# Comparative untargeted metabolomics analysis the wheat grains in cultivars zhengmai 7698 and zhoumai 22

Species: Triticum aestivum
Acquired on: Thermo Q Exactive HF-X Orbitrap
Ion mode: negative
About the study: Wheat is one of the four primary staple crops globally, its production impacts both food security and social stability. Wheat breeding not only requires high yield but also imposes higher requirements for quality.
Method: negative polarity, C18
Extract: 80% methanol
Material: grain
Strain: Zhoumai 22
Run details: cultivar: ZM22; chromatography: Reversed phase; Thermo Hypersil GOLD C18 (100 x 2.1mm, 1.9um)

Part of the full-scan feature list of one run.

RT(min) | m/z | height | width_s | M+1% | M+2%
8.21 | 499.1907 | 1.5e6 | 6 | 21 | -
8.22 | 311.1844 | 6.4e6 | 5 | 18 | -
8.22 | 391.2604 | 2.8e6 | 5 | 26 | -
8.22 | 254.0587 | 1.4e6 | 5 | - | -
8.24 | 286.2470 | 1.5e6 | 11 | - | -
8.25 | 446.9061 | 7.0e6 | 143 | - | -
8.25 | 277.1446 | 4.9e6 | 4 | 18 | -
8.25 | 345.1319 | 2.4e6 | 4 | 18 | -
8.25 | 226.9657 | 1.4e6 | 44 | - | -
8.28 | 339.2540 | 2.1e6 | 4 | 18 | -
8.29 | 647.3291 | 1.7e6 | 6 | 36 | -
8.30 | 804.4807 | 3.9e6 | 34 | - | -
8.30 | 601.3233 | 2.3e6 | 5 | 32 | -
8.31 | 495.1891 | 2.3e6 | 5 | 25 | -
8.32 | 399.2176 | 5.9e6 | 4 | 27 | -
8.32 | 637.1813 | 5.5e6 | 5 | 28 | 6
8.32 | 617.4766 | 4.8e6 | 4 | 43 | 9
8.32 | 381.1957 | 3.0e6 | 6 | 22 | -
8.32 | 527.2628 | 2.9e6 | 5 | 33 | -
8.32 | 773.1563 | 2.8e6 | 5 | 31 | -
8.32 | 427.2015 | 2.7e6 | 5 | 27 | -
8.32 | 685.4635 | 2.3e6 | 4 | 41 | -
8.32 | 753.4520 | 1.4e6 | 4 | 48 | -
8.33 | 459.2753 | 7.1e6 | 4 | 27 | -
8.33 | 705.1689 | 3.9e6 | 5 | 32 | -
8.33 | 421.3326 | 3.7e6 | 15 | 31 | -
8.33 | 593.2738 | 3.3e6 | 5 | 35 | -
8.33 | 355.2020 | 2.8e6 | 5 | 23 | 33
8.33 | 841.1436 | 2.3e6 | 5 | 24 | -
8.33 | 563.1766 | 2.0e6 | 5 | 27 | -
8.33 | 631.1640 | 1.9e6 | 5 | 28 | -
8.33 | 513.3064 | 1.4e6 | 5 | - | -
8.33 | 909.1312 | 1.3e6 | 5 | - | -
8.33 | 567.1781 | 1.3e6 | 9 | - | -
8.34 | 767.5320 | 1.7e6 | 51 | - | -
8.35 | 509.3271 | 1.5e6 | 5 | 44 | -
8.37 | 362.9410 | 1.8e6 | 142 | - | -
8.38 | 377.1617 | 3.4e6 | 5 | 18 | -
8.38 | 527.2864 | 2.7e6 | 4 | 33 | -
8.39 | 811.3978 | 2.7e6 | 8 | 40 | -
8.39 | 805.4848 | 1.9e6 | 43 | - | -
8.39 | 465.3013 | 1.5e6 | 4 | 31 | -
8.40 | 342.2649 | 2.9e6 | 5 | 24 | -
8.42 | 424.2473 | 2.8e6 | 5 | 21 | -
8.42 | 765.3923 | 2.7e6 | 11 | 37 | -
8.43 | 269.2123 | 9.1e6 | 5 | 18 | -
8.43 | 505.2576 | 8.0e6 | 5 | 24 | 6
8.43 | 502.2943 | 6.0e6 | 5 | 31 | -
8.43 | 337.1997 | 3.8e6 | 5 | 17 | -
8.43 | 630.3033 | 2.3e6 | 6 | 33 | -
8.43 | 573.2452 | 1.5e6 | 5 | 25 | -
8.43 | 698.2911 | 1.3e6 | 5 | 29 | -
8.44 | 379.1562 | 2.5e6 | 9 | 20 | -
8.45 | 518.2526 | 7.1e6 | 5 | 27 | -
8.45 | 223.0281 | 6.9e6 | 5 | - | -
8.45 | 239.0595 | 3.9e6 | 4 | - | -
8.45 | 165.0400 | 2.8e6 | 7 | - | -
8.45 | 678.2256 | 2.7e6 | 6 | 28 | -
8.45 | 540.2347 | 2.5e6 | 5 | 29 | -
8.45 | 608.2226 | 1.4e6 | 6 | 32 | -
8.45 | 149.0086 | 1.3e6 | 6 | - | -
8.46 | 610.2380 | 3.4e6 | 6 | 34 | -
8.46 | 649.3449 | 2.7e6 | 5 | 29 | -
8.46 | 577.2696 | 1.9e6 | 6 | 32 | -
8.46 | 442.8942 | 1.8e6 | 58 | - | -
8.46 | 746.2132 | 1.7e6 | 5 | 29 | -
8.48 | 279.1636 | 2.4e6 | 5 | - | -
8.48 | 238.9315 | 1.9e6 | 146 | - | -
8.49 | 509.2886 | 2.3e6 | 5 | 41 | -
8.49 | 371.2592 | 1.8e6 | 5 | 29 | -
8.50 | 397.1351 | 9.6e6 | 5 | 17 | -
8.50 | 859.3564 | 6.6e6 | 4 | 42 | 14
8.50 | 279.2328 | 5.3e6 | 5 | 20 | -
8.50 | 415.1459 | 3.8e6 | 5 | 16 | -
8.50 | 713.3530 | 3.2e6 | 4 | 37 | 40
8.50 | 589.9016 | 1.9e6 | 62 | - | -
8.50 | 284.2232 | 1.8e6 | 4 | - | -
8.50 | 813.3510 | 1.7e6 | 5 | 36 | -
8.50 | 927.3438 | 1.3e6 | 5 | 45 | -
8.51 | 271.2280 | 1.0e7 | 4 | 17 | -
8.51 | 513.3069 | 5.8e6 | 5 | 31 | -
8.51 | 745.3640 | 3.6e6 | 5 | 44 | -
8.51 | 339.2153 | 3.1e6 | 4 | 22 | -
8.51 | 313.2386 | 1.6e6 | 5 | - | -
8.51 | 627.3001 | 1.5e6 | 5 | 45 | -
8.51 | 253.0928 | 1.5e6 | 4 | - | -
8.51 | 374.2912 | 1.4e6 | 4 | - | -
8.52 | 524.2995 | 3.0e6 | 6 | 31 | -
8.53 | 267.1579 | 2.1e6 | 4 | - | -
8.53 | 471.1202 | 1.6e6 | 4 | - | -
8.53 | 329.1283 | 1.5e6 | 4 | - | -
8.55 | 243.1964 | 3.7e6 | 5 | 16 | -
8.55 | 813.4906 | 3.4e6 | 82 | - | -
8.55 | 323.2592 | 1.7e6 | 6 | - | -
8.56 | 431.2204 | 2.9e6 | 5 | 21 | -
8.56 | 607.3857 | 1.6e6 | 5 | 44 | -
8.56 | 881.4773 | 1.3e6 | 64 | - | -
8.57 | 593.2737 | 8.5e6 | 5 | 33 | -
8.57 | 469.2596 | 1.6e6 | 4 | 33 | -
8.58 | 786.8438 | 1.6e6 | 59 | 20 | -
8.59 | 514.8934 | 6.5e6 | 134 | - | -
8.59 | 421.1880 | 2.4e6 | 5 | 19 | -
8.60 | 293.2124 | 1.6e6 | 7 | 23 | -
8.61 | 455.2418 | 2.0e6 | 6 | 25 | -
8.62 | 275.1688 | 1.7e6 | 9 | - | -
8.64 | 299.2591 | 8.7e6 | 13 | 21 | -
8.64 | 367.2467 | 2.5e6 | 12 | 26 | -
8.64 | 580.2874 | 1.8e6 | 5 | 34 | -
8.65 | 452.2785 | 7.5e6 | 5 | 24 | -
8.65 | 834.2658 | 2.6e6 | 6 | 44 | -
8.65 | 366.2647 | 2.1e6 | 5 | - | -
8.65 | 421.2268 | 1.7e6 | 5 | - | -
8.66 | 698.2905 | 6.9e6 | 6 | 32 | 10
8.66 | 766.2780 | 4.0e6 | 5 | 35 | -
8.66 | 597.2894 | 2.5e6 | 5 | 34 | -
8.66 | 902.2530 | 2.2e6 | 5 | 32 | -
8.66 | 327.2540 | 1.5e6 | 8 | - | -
8.66 | 970.2393 | 1.5e6 | 5 | 55 | -
8.66 | 1038.2275 | 1.4e6 | 5 | - | -
8.67 | 664.0660 | 9.9e6 | 9 | 34 | -
8.67 | 529.3017 | 8.0e6 | 5 | 28 | -
8.67 | 249.1494 | 7.6e6 | 4 | 15 | -
8.67 | 1240.6960 | 5.2e6 | 4 | 74 | 38
8.67 | 1308.6850 | 2.1e6 | 4 | 73 | 30
8.67 | 761.3280 | 2.0e6 | 5 | - | -
8.67 | 959.5953 | 1.9e6 | 22 | - | -
8.67 | 847.5351 | 1.7e6 | 43 | 60 | -
8.67 | 1017.3132 | 1.5e6 | 4 | - | -
8.67 | 552.2871 | 1.3e6 | 5 | - | -
8.67 | 789.3588 | 1.3e6 | 4 | - | -
8.68 | 1355.7565 | 6.8e6 | 4 | 78 | 29
8.68 | 813.3507 | 6.5e6 | 5 | 38 | 13
8.68 | 881.3381 | 3.5e6 | 5 | 43 | -
8.68 | 767.4875 | 2.7e6 | 31 | 45 | -
8.68 | 1423.7444 | 2.1e6 | 3 | 45 | -
8.68 | 568.3059 | 2.1e6 | 5 | 28 | -
8.68 | 995.3309 | 1.7e6 | 5 | 51 | -
8.68 | 699.3562 | 1.7e6 | 4 | - | -
8.68 | 221.6996 | 1.7e6 | 8 | - | -
8.68 | 641.2324 | 1.7e6 | 5 | - | -
8.68 | 781.3396 | 1.5e6 | 5 | 42 | -
8.68 | 484.3059 | 1.5e6 | 10 | 37 | -
8.68 | 347.2203 | 1.5e6 | 4 | - | -
8.68 | 851.2948 | 1.4e6 | 6 | 42 | -
8.68 | 305.0878 | 1.4e6 | 5 | - | -
8.69 | 573.2449 | 4.2e6 | 5 | 30 | -
8.69 | 927.3437 | 4.0e6 | 5 | 43 | 12
8.69 | 1377.7443 | 2.5e6 | 4 | 75 | 35
8.69 | 311.2592 | 2.1e6 | 12 | 31 | -
8.70 | 949.3251 | 2.1e6 | 5 | 53 | -
8.70 | 381.2050 | 1.4e6 | 5 | - | -
8.70 | 348.2543 | 1.3e6 | 4 | - | -
8.71 | 121.0283 | 7.0e6 | 3 | - | -
8.71 | 461.2636 | 5.5e6 | 4 | 22 | -
8.71 | 407.2915 | 3.3e6 | 4 | 26 | -
8.71 | 538.3153 | 1.7e6 | 9 | - | -
8.71 | 814.4938 | 1.5e6 | 77 | - | -
8.72 | 397.2264 | 1.0e7 | 6 | 19 | -
8.72 | 337.1996 | 4.8e6 | 4 | 21 | -
8.72 | 431.3168 | 1.6e6 | 5 | - | -
8.72 | 529.2516 | 1.4e6 | 5 | - | -
8.75 | 450.2628 | 5.1e6 | 6 | 23 | -
8.75 | 341.1089 | 2.7e6 | 6 | - | -
8.75 | 499.2082 | 2.5e6 | 6 | 29 | -
8.75 | 550.3154 | 1.5e6 | 5 | 31 | -
8.76 | 511.3430 | 4.0e6 | 5 | 36 | -
8.76 | 542.2504 | 3.5e6 | 5 | 25 | -
8.76 | 803.0725 | 2.6e6 | 10 | 51 | 16
8.76 | 884.2037 | 1.9e6 | 4 | 33 | -
8.77 | 649.3447 | 9.3e6 | 6 | 33 | 10
8.77 | 612.2536 | 9.1e6 | 5 | 29 | 6
8.77 | 271.2280 | 8.5e6 | 4 | 18 | -
8.77 | 680.2411 | 7.2e6 | 5 | 27 | -
8.77 | 748.2286 | 3.8e6 | 5 | 36 | -
8.77 | 339.2153 | 2.6e6 | 4 | 22 | -
8.77 | 816.2162 | 2.5e6 | 5 | 29 | -
8.77 | 610.2380 | 1.8e6 | 5 | 34 | -
8.77 | 487.2861 | 1.7e6 | 8 | 34 | -
8.78 | 717.3321 | 2.3e6 | 6 | 38 | -
8.79 | 408.2757 | 2.5e6 | 5 | 27 | -
8.79 | 321.2200 | 2.5e6 | 5 | - | -
8.79 | 387.2906 | 2.5e6 | 8 | 28 | -
8.79 | 578.8693 | 1.7e6 | 15 | - | -
8.80 | 399.2177 | 7.7e6 | 5 | 23 | -
8.80 | 459.2755 | 7.6e6 | 5 | 35 | -
8.80 | 527.2629 | 3.7e6 | 4 | 36 | -
8.80 | 490.2937 | 3.2e6 | 5 | 27 | -
8.80 | 549.2448 | 1.9e6 | 5 | 35 | -
8.81 | 365.2310 | 4.8e6 | 5 | 23 | -
8.81 | 441.2528 | 4.4e6 | 6 | 21 | -
8.81 | 295.2279 | 4.4e6 | 5 | 18 | -
8.81 | 363.2155 | 1.9e6 | 5 | - | -
8.81 | 617.2324 | 1.4e6 | 5 | 36 | -
8.82 | 442.2961 | 2.2e6 | 5 | 35 | -
8.82 | 510.8816 | 1.8e6 | 61 | - | -
8.83 | 344.2806 | 9.6e6 | 5 | 20 | -
8.83 | 115.9195 | 5.2e6 | 64 | - | -
8.83 | 390.2864 | 4.1e6 | 5 | 21 | -
8.83 | 306.9192 | 3.2e6 | 138 | - | -
8.83 | 253.0928 | 2.9e6 | 5 | - | -
